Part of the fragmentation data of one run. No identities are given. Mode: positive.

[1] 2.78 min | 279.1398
109.0648;59%,125.1005;56%,164.9866;42%,176.1511;56%,186.0651;58%,201.0751;53%,211.0773;47%,216.0905;41%,225.0905;89%,234.1035;34%,237.0818;35%,238.0941;38%,241.0173;46%,241.1532;38%,246.0516;46%,247.1047;47%,258.0795;54%,261.1096;63%,263.0944;45%,264.1348;48%,277.0918;56%,279.1374;100%

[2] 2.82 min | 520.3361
157.0450;13%,202.0271;13%,219.1028;28%,220.1022;18%,221.1329;13%,238.2814;13%,263.1362;14%,271.0777;100%,292.1283;14%,295.1156;16%,343.1040;20%,353.2191;23%,472.0966;16%,491.2659;13%,494.1682;14%,503.3111;41%,504.3029;18%,505.3215;37%,514.6742;18%,517.0744;16%,518.3378;13%,520.3298;18%

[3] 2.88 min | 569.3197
120.0878;19%,214.9395;16%,235.1645;15%,239.0103;16%,249.1121;16%,250.1267;16%,251.1223;15%,282.0366;15%,291.0887;15%,292.1932;16%,299.1521;21%,313.1476;15%,425.8529;19%,468.6570;15%,471.8765;21%,526.9576;18%,548.4688;19%,561.0355;18%,562.9510;15%,564.3354;19%,567.5548;21%,569.3167;100%

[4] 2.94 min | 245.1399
110.0648;60%,120.0792;54%,125.0953;54%,131.0895;54%,132.1077;65%,143.1131;47%,169.0841;56%,171.1065;59%,172.1071;45%,183.0292;51%,183.1030;64%,189.1099;52%,190.1184;45%,200.0832;51%,211.1316;100%,215.1527;46%,216.1902;45%,218.0494;44%,226.2238;56%,227.1257;51%,229.1185;56%,243.2379;48%

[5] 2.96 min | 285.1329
105.0700;20%,110.0961;19%,125.0561;22%,133.1023;19%,145.0983;24%,147.1359;28%,159.1195;19%,164.9893;22%,173.1564;27%,183.1046;19%,207.1060;24%,209.1179;26%,220.9330;23%,226.9547;21%,239.2073;22%,242.0629;27%,243.2254;21%,247.1769;22%,262.2141;25%,265.1452;19%,283.1472;35%,285.1313;100%

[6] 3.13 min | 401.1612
115.0900;52%,131.0529;48%,143.0867;42%,156.0540;91%,158.0818;50%,184.0536;44%,199.0063;47%,204.0577;46%,205.1309;50%,211.0955;45%,217.0826;100%,239.0655;43%,247.0703;43%,247.0975;87%,272.1459;84%,307.0938;54%,315.0857;42%,317.0758;46%,331.1183;47%,356.1089;44%,383.1507;75%,399.1928;73%

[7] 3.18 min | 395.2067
110.9141;10%,166.8993;14%,167.0767;14%,181.0851;13%,189.0907;11%,193.0852;12%,207.0595;10%,217.1599;11%,229.0432;11%,251.1571;10%,263.1172;14%,287.1364;15%,308.1318;12%,335.1962;12%,336.0632;13%,363.1288;11%,376.2261;11%,378.1935;12%,389.1197;12%,393.1904;14%,393.6908;11%,395.2059;100%

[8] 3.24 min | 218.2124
102.0906;7%,120.0813;15%,172.0783;6%,174.9935;12%,189.0222;9%,198.0921;11%,203.0724;2%,218.2105;100%

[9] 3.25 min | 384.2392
123.0743;55%,141.0704;58%,155.1058;58%,165.1094;60%,179.1059;56%,187.1118;56%,197.0683;60%,221.1340;58%,227.1555;59%,240.0729;51%,262.9170;64%,297.1227;52%,299.0709;70%,299.1294;54%,351.1764;47%,367.2191;56%,369.1841;55%,373.7172;63%,381.2298;54%,382.1937;100%,382.2680;80%,384.2410;54%

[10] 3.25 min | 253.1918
93.0714;15%,107.1034;18%,119.0867;16%,122.0960;19%,132.0435;18%,133.1022;20%,152.1311;22%,175.1489;100%,176.1505;44%,190.1567;18%,191.0469;19%,191.0689;17%,192.1705;38%,193.1786;34%,194.1762;16%,199.0793;22%,215.2022;15%,218.1551;17%,231.0504;14%,235.1370;21%,235.1782;61%,251.1253;23%

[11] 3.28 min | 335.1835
122.0345;14%,129.0173;16%,132.9508;13%,144.0765;16%,145.0911;16%,157.0128;16%,193.1295;17%,202.1095;14%,212.9776;12%,245.0259;14%,245.1287;14%,257.1503;17%,260.0819;14%,267.0899;18%,285.0898;20%,289.0686;12%,291.0922;17%,301.1777;15%,317.0690;14%,317.1701;12%,333.1640;13%,335.1805;100%

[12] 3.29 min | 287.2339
82.0631;9%,95.0459;9%,153.0925;7%,159.8308;9%,173.0168;6%,183.9916;6%,184.1684;100%,185.1709;29%,199.0850;7%,215.1001;6%,219.0173;9%,227.1166;8%,233.0817;7%,244.1823;6%,250.1834;7%,253.0900;11%,255.0991;7%,256.1109;6%,257.2478;11%,285.1602;7%,285.2812;6%,287.2330;8%

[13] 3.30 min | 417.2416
106.0946;87%,113.0919;73%,133.0816;84%,173.0506;84%,181.0529;74%,205.0826;82%,206.0899;84%,210.1148;100%,221.1223;74%,223.0649;82%,249.1080;74%,254.1496;90%,262.0240;90%,284.1596;97%,330.0812;74%,346.0932;84%,414.2977;76%,414.7636;94%,415.1935;74%,415.2542;79%,415.2829;73%,417.2397;82%

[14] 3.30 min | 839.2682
151.0384;82%,169.0996;52%,181.0513;100%,197.1243;47%,211.0997;48%,222.1326;51%,249.0704;52%,271.0896;82%,295.0784;49%,313.0877;86%,334.1360;48%,346.1154;47%,356.9923;47%,397.2289;61%,423.2328;48%,495.2888;51%,550.1680;98%,665.1583;52%,710.0796;52%,739.6656;57%,833.2359;61%,836.7208;47%

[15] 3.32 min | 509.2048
113.0241;11%,149.0977;13%,180.0020;11%,181.0492;100%,182.0513;29%,199.0571;15%,206.0869;9%,207.1539;9%,228.1013;11%,243.0639;9%,245.1410;10%,302.1384;10%,308.1736;10%,325.0902;15%,340.1652;12%,343.0957;28%,366.8432;10%,371.0750;9%,435.1144;13%,466.0883;10%,492.2681;9%,507.2611;9%

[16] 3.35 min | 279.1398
113.0940;24%,132.0551;31%,136.9433;27%,183.1127;24%,189.0415;27%,191.0856;24%,199.1441;25%,208.1349;32%,209.0575;27%,210.0717;29%,211.0728;28%,221.1046;41%,224.0678;24%,225.0874;26%,234.0186;28%,235.9497;27%,237.0916;30%,239.0843;25%,267.0897;37%,277.1471;34%,277.1660;29%,279.1357;100%

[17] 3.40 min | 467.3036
95.0498;41%,165.0890;48%,186.0788;35%,193.0575;39%,198.0809;39%,232.1255;37%,251.1528;37%,256.2032;35%,323.1485;43%,327.1733;42%,385.6722;42%,407.2948;38%,411.1382;37%,411.2166;43%,434.1394;48%,440.2355;37%,450.2466;69%,458.7944;36%,460.2592;45%,461.2638;58%,465.2505;100%,467.3060;38%

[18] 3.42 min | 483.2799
133.0854;77%,188.1040;34%,199.0990;42%,210.1148;69%,221.0897;32%,221.1400;31%,225.0966;32%,230.1438;34%,232.1256;52%,254.1419;57%,256.1936;35%,287.1768;34%,349.6900;36%,358.1287;35%,363.1855;34%,458.7746;33%,479.3242;35%,480.7975;88%,481.2347;36%,481.2903;37%,481.5620;36%,483.2755;100%

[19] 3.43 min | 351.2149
116.9076;9%,119.0498;9%,126.9437;7%,132.0641;7%,147.8077;9%,180.0420;9%,195.1022;8%,201.0413;8%,218.1815;7%,223.1302;7%,247.1736;7%,257.1565;7%,257.9294;8%,261.0905;7%,291.0852;7%,295.1637;7%,303.2914;7%,305.1430;8%,320.1486;7%,332.2722;8%,349.2043;11%,351.2129;100%

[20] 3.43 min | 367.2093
76.9076;5%,129.0986;6%,185.0486;9%,188.1286;6%,195.0952;5%,233.1089;10%,238.1525;6%,251.1242;16%,273.7396;6%,274.1546;5%,283.1640;6%,291.2077;8%,294.1047;7%,305.1763;7%,306.2028;5%,307.1647;6%,309.1644;23%,349.2008;6%,351.2184;11%,365.1312;5%,365.1910;11%,367.2079;100%

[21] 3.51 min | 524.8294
133.0829;43%,137.1342;43%,169.1021;46%,181.0487;100%,232.1316;48%,254.1406;43%,276.1563;44%,294.8663;52%,309.1832;45%,317.6999;45%,330.0738;43%,343.1032;89%,347.1675;45%,474.7730;43%,489.3273;59%,505.0848;61%,505.1653;51%,505.2636;54%,516.3148;62%,523.1729;58%,523.2733;87%,524.8263;73%

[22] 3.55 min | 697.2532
151.0438;81%,160.1227;67%,190.1265;59%,225.0578;55%,285.1265;56%,333.2048;54%,335.1787;91%,351.1279;61%,357.1425;62%,366.1879;100%,484.2164;62%,487.2736;55%,534.1706;56%,543.1497;57%,558.6574;55%,607.5984;57%,632.1838;61%,684.8729;88%,694.7046;56%,695.1731;63%,695.2313;99%,695.2974;67%

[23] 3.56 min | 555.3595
95.0886;69%,217.0864;70%,230.1317;62%,235.0912;71%,264.1479;71%,295.0680;74%,305.1590;66%,333.1107;62%,369.0535;71%,387.0925;71%,421.7640;70%,486.2374;66%,513.3165;66%,520.2747;68%,525.8412;64%,541.9028;73%,546.8402;71%,547.3335;74%,549.3079;73%,550.8249;70%,552.5076;74%,553.3271;100%

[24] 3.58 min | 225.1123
109.0637;88%,127.0737;65%,136.1199;58%,153.0849;32%,172.0755;90%,175.1092;78%,179.1031;83%,189.1288;100%,191.1072;68%,191.1678;72%,193.1154;52%,212.2257;33%,212.2663;33%,213.0383;32%,213.9572;45%,222.9784;48%,223.0947;77%

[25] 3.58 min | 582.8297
133.0860;35%,140.1429;34%,152.0426;30%,177.1138;35%,198.8798;34%,209.0867;28%,221.1397;29%,230.1345;32%,232.1192;29%,265.1545;35%,335.1877;29%,382.1043;29%,517.8212;31%,534.2206;31%,550.1660;30%,571.3361;34%,571.8197;35%,572.3424;33%,579.8430;55%,580.3502;100%,580.8403;65%,581.3035;69%

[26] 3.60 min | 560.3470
157.0250;70%,177.1191;94%,196.1054;57%,213.0673;57%,218.1049;61%,221.1397;60%,267.1578;67%,286.1689;63%,363.1662;100%,372.1373;56%,385.2462;57%,389.2016;57%,393.2560;62%,441.2587;67%,529.6995;73%,532.1023;73%,533.1495;67%,556.8730;75%,558.3089;68%,558.4510;76%,558.5205;92%,558.7275;77%

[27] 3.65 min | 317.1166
101.0576;33%,107.0457;25%,121.0340;22%,135.0077;27%,185.1351;23%,191.0303;25%,195.1007;20%,221.0748;21%,221.1132;26%,223.1301;24%,231.0110;21%,251.1443;20%,259.0940;26%,282.1935;22%,284.1728;23%,290.1419;25%,291.0376;27%,297.1020;20%,300.2042;20%,315.1191;24%,315.1933;25%,315.2294;100%

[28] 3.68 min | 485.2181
135.0400;27%,153.0307;30%,177.1138;28%,183.8618;28%,197.0681;34%,217.1038;29%,231.1258;29%,237.1430;24%,320.0807;25%,332.1848;25%,333.0959;28%,359.2364;25%,361.0719;25%,391.1475;26%,404.6603;28%,438.1247;36%,441.1479;100%,442.1539;68%,451.2399;24%,482.2530;26%,483.1500;66%,483.2249;25%

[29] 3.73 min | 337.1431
105.0680;25%,143.9117;30%,151.0726;31%,152.0403;22%,161.0988;27%,175.0305;24%,210.0917;27%,226.9007;19%,237.0146;20%,241.2090;20%,261.1967;20%,265.1062;28%,265.1467;27%,265.2197;19%,277.1417;19%,281.1783;43%,290.1049;31%,331.8444;30%,335.1373;34%,335.1855;100%,335.2427;33%,337.1416;98%

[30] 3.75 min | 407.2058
164.1163;18%,171.1190;20%,189.0936;18%,214.0653;20%,226.1161;21%,229.0885;20%,233.1153;19%,236.1760;16%,245.1599;18%,276.0793;17%,295.1879;20%,340.1655;19%,347.1827;21%,357.1391;20%,363.2123;19%,364.1498;16%,373.1882;30%,374.1832;17%,379.2355;16%,394.4456;23%,405.2190;31%,407.2037;100%

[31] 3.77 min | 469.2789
79.9389;20%,131.0075;20%,146.0397;22%,146.0902;23%,168.9134;23%,177.1142;31%,188.1015;21%,210.0746;25%,223.1335;21%,232.1258;24%,243.0674;22%,243.1480;32%,257.8115;23%,265.1724;47%,288.1796;22%,315.1974;22%,351.1806;22%,434.2602;24%,460.2725;26%,461.9745;26%,467.2608;100%,469.2827;49%

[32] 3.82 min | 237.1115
101.9479;22%,109.0983;16%,131.1053;15%,133.0815;21%,134.1213;18%,137.0504;15%,164.1442;5%,170.9731;11%,173.1241;18%,174.0654;13%,177.0980;21%,185.0648;15%,192.1736;34%,195.0897;13%,196.0972;14%,201.0808;15%,217.1891;16%,221.1251;21%,235.0424;13%,235.1309;5%,237.1097;100%

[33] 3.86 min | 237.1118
106.9109;3%,111.0398;33%,135.0818;35%,148.9762;12%,168.8382;4%,174.0418;24%,177.0848;21%,186.0706;33%,190.9919;17%,194.0903;28%,194.9424;12%,195.0952;24%,197.0487;6%,197.0766;25%,210.1003;13%,219.1703;25%,235.1309;22%,235.1675;32%,237.1100;100%

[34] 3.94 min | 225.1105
97.1097;12%,105.0761;15%,107.0849;11%,115.0751;14%,125.0561;11%,126.9393;15%,141.9559;16%,149.0588;12%,150.0665;13%,163.0522;14%,171.0799;13%,179.0314;13%,180.0821;18%,181.0860;14%,182.1122;12%,185.0961;16%,201.9086;16%,203.0839;12%,207.1282;15%,209.1478;15%,218.1287;15%,225.1104;100%

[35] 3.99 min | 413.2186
105.0270;18%,111.0795;18%,167.0687;16%,181.0376;19%,201.1596;17%,229.1483;16%,235.1703;19%,293.2143;21%,326.0256;17%,329.1702;16%,339.1195;19%,379.2038;19%,379.2542;19%,380.2159;19%,384.1844;20%,397.2260;21%,397.2799;22%,398.1967;22%,410.7763;18%,411.1899;45%,411.3498;43%,413.2129;100%

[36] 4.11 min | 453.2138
102.0665;26%,111.0251;32%,124.0854;31%,127.0783;28%,147.0441;29%,151.0579;29%,162.9963;31%,177.1087;29%,179.0926;26%,190.1183;27%,210.1119;31%,227.0955;31%,266.1668;30%,332.0945;29%,335.1888;32%,379.9215;33%,380.6511;28%,393.2091;39%,422.8724;29%,425.1385;27%,437.2246;30%,451.2639;100%

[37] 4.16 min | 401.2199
98.0986;59%,103.0702;88%,123.0853;59%,157.0750;59%,165.1093;56%,177.8164;67%,183.1017;56%,208.1116;63%,223.1033;73%,245.1367;100%,246.0765;67%,272.0890;55%,318.6831;81%,323.6584;58%,338.3396;67%,385.2151;73%,387.2405;55%,395.6910;64%,399.1303;58%,399.1665;76%,399.2301;87%,399.3097;60%

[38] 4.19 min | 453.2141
91.0493;9%,109.0981;17%,144.0717;10%,154.9622;10%,181.0610;10%,185.1353;9%,191.1268;10%,204.0835;10%,235.1097;11%,251.1248;9%,281.1718;12%,291.1703;10%,291.8091;14%,304.0893;11%,327.1191;9%,329.0624;9%,335.1226;9%,370.1097;11%,433.2610;11%,451.2635;57%,451.3465;11%,453.2122;100%

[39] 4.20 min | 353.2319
123.1097;6%,158.9187;6%,177.1245;6%,180.1302;8%,183.1180;7%,218.1698;6%,232.1134;6%,233.1667;6%,260.1780;6%,267.0962;6%,293.1328;5%,304.1689;7%,313.1017;6%,317.1716;6%,318.8858;6%,322.7462;6%,326.1481;6%,343.0195;7%,350.2039;5%,351.2121;22%,351.2659;6%,353.2285;100%

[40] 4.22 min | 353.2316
110.1023;4%,127.8917;6%,167.0766;5%,198.8660;6%,205.0482;6%,209.1207;5%,250.0543;6%,271.1347;4%,277.1084;8%,293.1328;5%,294.2173;5%,305.1798;5%,321.2535;5%,324.3750;5%,334.3068;7%,335.1624;4%,337.8604;7%,350.3750;3%,351.1018;6%,351.2150;18%,351.2963;4%,353.2285;100%

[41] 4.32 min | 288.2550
113.0623;30%,137.0621;38%,144.0574;46%,144.1004;22%,171.1086;41%,179.0768;47%,194.0017;36%,209.1525;39%,214.1584;38%,216.1405;45%,216.1727;32%,222.2187;89%,235.1982;36%,240.2488;41%,241.0299;51%,244.9978;56%,252.2285;100%,253.2462;46%,255.1754;33%,261.0424;21%,273.1836;46%,282.1537;55%

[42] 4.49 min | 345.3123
151.0433;43%,158.9012;38%,206.1499;38%,210.1235;53%,240.2313;100%,255.1691;53%,267.1549;40%,268.1284;54%,277.0987;40%,291.1994;44%,293.2114;44%,295.1229;50%,298.1323;50%,300.1528;50%,309.2052;61%,311.2207;58%,312.2221;36%,313.2463;77%,322.1461;48%,323.6588;49%,327.1735;56%,327.2022;44%

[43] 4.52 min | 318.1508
127.8536;100%,184.9621;58%,195.0260;73%,197.1079;70%,198.9560;83%,205.0485;52%,233.1426;77%,235.1342;57%,237.1618;60%,270.1037;72%,271.1448;77%,274.0890;85%,278.2429;55%,284.9924;53%,298.1530;82%,299.1801;52%,300.1854;57%,301.2192;62%,302.1837;73%,316.1590;52%,316.2148;73%,316.2900;77%

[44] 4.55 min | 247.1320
87.9427;36%,122.0675;27%,144.9904;26%,171.8122;22%,174.8962;34%,187.1473;83%,188.0795;32%,188.1532;27%,226.1190;68%,245.0663;34%,245.1504;21%,247.1305;100%

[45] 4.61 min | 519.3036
133.0793;37%,146.0925;50%,178.0635;44%,188.0304;44%,190.1156;42%,194.1181;37%,199.1356;50%,200.1282;43%,251.1918;50%,251.8041;40%,257.8145;56%,319.1810;48%,351.0573;47%,375.2001;48%,454.5432;48%,454.9379;45%,465.2426;40%,477.2728;56%,497.1108;37%,517.1778;69%,517.2676;100%,517.3037;66%

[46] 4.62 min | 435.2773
141.0682;21%,177.1168;23%,206.0757;20%,233.0697;24%,263.1658;21%,267.0510;20%,297.7614;26%,319.1812;21%,333.1256;20%,341.1610;24%,350.2040;21%,359.1089;26%,373.6599;21%,389.6894;34%,391.7073;22%,392.2708;23%,399.1465;25%,400.2255;26%,402.2346;27%,417.2481;20%,430.9569;21%,433.2471;100%

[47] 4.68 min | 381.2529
121.1019;26%,132.0916;24%,155.0934;28%,155.1108;28%,177.1378;30%,181.0788;25%,188.0412;29%,191.1074;22%,228.1164;27%,229.0551;26%,252.1357;29%,271.3183;20%,287.2037;22%,325.1964;24%,325.2502;20%,335.2244;20%,347.2195;35%,365.2305;25%,369.6732;35%,378.3792;30%,379.2037;23%,381.2511;100%

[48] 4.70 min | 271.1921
79.0268;28%,115.0367;22%,134.1029;24%,138.1383;16%,151.1142;9%,164.9842;14%,167.1230;8%,201.0555;30%,209.1164;24%,211.1691;16%,214.0506;3%,229.1185;20%,235.1738;22%,237.9930;15%,251.1981;17%,252.1294;21%,271.1895;100%

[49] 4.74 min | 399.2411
149.0250;44%,153.0926;39%,175.1044;30%,189.1374;40%,226.1581;52%,227.1288;63%,299.1161;36%,307.0536;34%,323.1938;33%,335.6623;34%,343.1048;34%,353.1114;42%,356.0640;32%,361.2014;35%,361.2324;36%,373.0947;34%,379.0885;32%,383.2455;42%,392.7362;35%,396.2938;38%,397.2086;52%,399.2354;100%

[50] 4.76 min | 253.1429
104.8682;49%,130.9437;46%,133.1024;47%,137.0808;40%,141.1297;42%,157.1301;57%,162.1008;52%,175.1570;52%,187.0603;55%,189.1702;49%,203.1067;58%,212.0030;52%,215.1382;58%,227.2578;50%,232.9573;42%,234.1130;47%,235.1705;44%,237.1894;43%,251.1206;61%,251.1667;40%,251.2045;40%,253.1409;100%

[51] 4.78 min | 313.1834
104.9762;8%,118.0812;9%,125.0917;8%,131.0074;7%,157.0876;8%,180.1089;7%,185.0676;11%,218.1287;7%,228.1044;9%,242.0381;8%,250.2275;10%,253.1341;9%,254.1432;8%,267.1581;7%,275.2069;8%,277.2013;8%,279.1930;13%,291.1465;8%,311.1451;8%,311.1781;8%,311.2103;9%,313.1799;100%

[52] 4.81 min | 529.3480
133.0839;13%,141.0918;13%,149.0978;16%,151.8417;17%,195.1427;18%,207.0624;14%,213.1200;13%,229.1396;13%,243.1479;14%,291.1534;16%,306.1021;14%,307.1580;14%,325.1571;12%,374.9958;13%,379.1580;13%,394.2558;13%,403.6887;18%,455.3456;14%,460.3107;14%,481.1911;13%,527.3265;14%,529.3500;100%

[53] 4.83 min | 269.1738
120.8524;9%,127.0739;32%,152.1091;29%,154.0939;22%,154.9796;13%,177.0055;19%,179.1087;15%,187.0983;22%,200.0128;17%,201.0668;26%,207.1340;23%,215.0739;27%,217.1159;32%,223.1350;100%,224.1275;38%,235.2013;24%,241.0330;28%,254.2131;24%,267.1224;21%,267.1597;66%,267.1907;13%,269.1767;43%

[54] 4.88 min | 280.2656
97.0978;9%,103.0378;9%,112.9859;9%,123.0764;11%,132.0800;9%,136.0781;10%,149.0222;11%,159.1117;10%,192.2038;9%,205.0249;10%,205.0936;13%,213.0963;11%,218.1842;10%,238.1124;9%,240.0541;12%,240.1096;14%,262.2523;9%,263.2427;15%,265.1479;6%,278.1813;20%,278.2456;10%,280.2625;100%

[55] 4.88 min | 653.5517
102.0664;14%,108.9400;14%,112.0865;16%,117.0732;17%,166.1208;15%,195.1395;15%,199.0678;18%,234.2130;18%,301.1840;18%,316.2999;14%,325.0309;15%,338.2649;100%,339.2112;15%,339.2734;23%,387.2526;15%,395.2198;19%,418.1949;15%,437.2544;17%,439.2166;15%,575.1461;22%,593.3456;17%,651.4012;15%

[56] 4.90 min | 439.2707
75.9749;23%,125.0939;22%,151.1142;19%,176.0720;21%,235.1310;20%,279.1563;21%,286.0649;22%,301.1672;22%,347.2269;21%,363.2159;20%,383.0000;24%,393.2249;26%,394.6864;20%,401.2969;27%,419.2827;19%,422.2056;30%,424.1707;32%,425.4177;22%,436.2643;23%,437.1913;26%,437.2630;20%,439.2642;100%

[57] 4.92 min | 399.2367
130.1047;62%,132.0803;40%,140.0513;69%,144.1745;76%,148.9229;40%,160.9727;57%,225.1058;41%,227.1318;100%,233.0697;47%,243.1387;53%,279.1865;42%,281.1552;46%,293.2183;47%,305.1697;83%,313.1954;44%,333.1256;52%,379.2428;44%,379.2898;41%,380.2982;47%,389.1670;48%,397.2186;41%,397.2538;47%

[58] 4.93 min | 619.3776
105.0803;31%,171.1061;36%,212.1305;43%,267.1290;34%,272.2634;61%,296.2043;32%,323.1543;41%,325.0998;32%,327.1556;33%,349.2699;34%,431.2238;38%,448.1759;37%,465.2256;35%,467.8736;33%,483.2802;35%,520.3342;35%,529.3250;33%,551.3254;32%,555.3279;32%,561.0925;36%,617.3577;54%,619.3816;100%

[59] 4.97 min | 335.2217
107.0873;48%,110.0939;36%,142.9772;37%,179.0339;47%,185.0972;45%,194.9645;51%,197.0486;44%,237.2227;33%,239.1331;61%,246.1171;34%,249.1109;52%,256.0979;45%,263.0330;45%,263.2234;38%,277.1149;35%,298.2804;38%,299.2256;44%,302.6954;38%,316.2821;100%,317.3033;39%,333.1656;67%,333.1998;34%

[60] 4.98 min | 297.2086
91.0530;55%,105.0679;56%,145.0981;65%,153.0898;56%,161.1393;65%,171.1058;56%,175.1514;61%,183.1044;54%,193.1210;55%,199.1494;56%,219.0890;75%,221.0540;59%,224.2403;54%,234.1431;65%,254.2445;80%,257.2571;100%,261.2271;83%,266.1439;65%,280.2588;56%,281.2715;59%,295.1533;61%,295.1875;61%

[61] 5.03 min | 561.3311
91.0588;68%,158.9539;33%,159.1120;31%,227.1259;32%,278.1520;34%,304.2832;100%,304.8776;34%,306.2950;33%,373.2168;61%,384.2046;37%,387.2337;47%,401.2184;55%,402.2201;52%,403.2273;36%,405.2817;35%,446.2819;33%,525.3079;76%,526.3208;42%,543.3152;55%,545.3477;32%,554.8823;31%,559.3193;80%

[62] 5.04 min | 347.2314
120.0770;25%,128.1035;15%,178.0025;18%,183.1773;20%,188.1478;19%,234.2225;15%,245.0819;18%,274.8010;14%,287.2152;23%,290.1456;14%,292.1934;13%,301.1293;22%,301.1639;15%,304.1830;14%,309.2857;14%,318.2892;18%,330.3035;26%,331.2929;14%,343.0934;15%,345.2091;29%,345.2829;37%,347.2273;100%

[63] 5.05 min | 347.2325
96.8941;32%,123.0368;34%,125.0939;38%,135.0240;27%,156.8557;27%,163.1462;24%,184.0294;23%,185.1217;25%,189.1153;33%,231.2108;36%,257.0385;23%,257.8112;33%,275.2101;26%,287.1940;34%,288.2063;25%,289.1353;26%,299.1777;30%,305.2076;26%,329.2211;26%,330.2975;40%,332.3190;30%,347.2317;100%

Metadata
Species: Homo sapiens
MS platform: maXis
Study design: Skin swabs from many body sites of two healthy volunteers were analysed by LC-MS/MS to map the molecular composition of the skin surface in 3D. Beauty products used by the subjects and blanks are also included.
Extract: ethanol-water (1:1)
Material: skin swab
Method: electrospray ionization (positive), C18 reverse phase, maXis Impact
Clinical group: healthy
Title: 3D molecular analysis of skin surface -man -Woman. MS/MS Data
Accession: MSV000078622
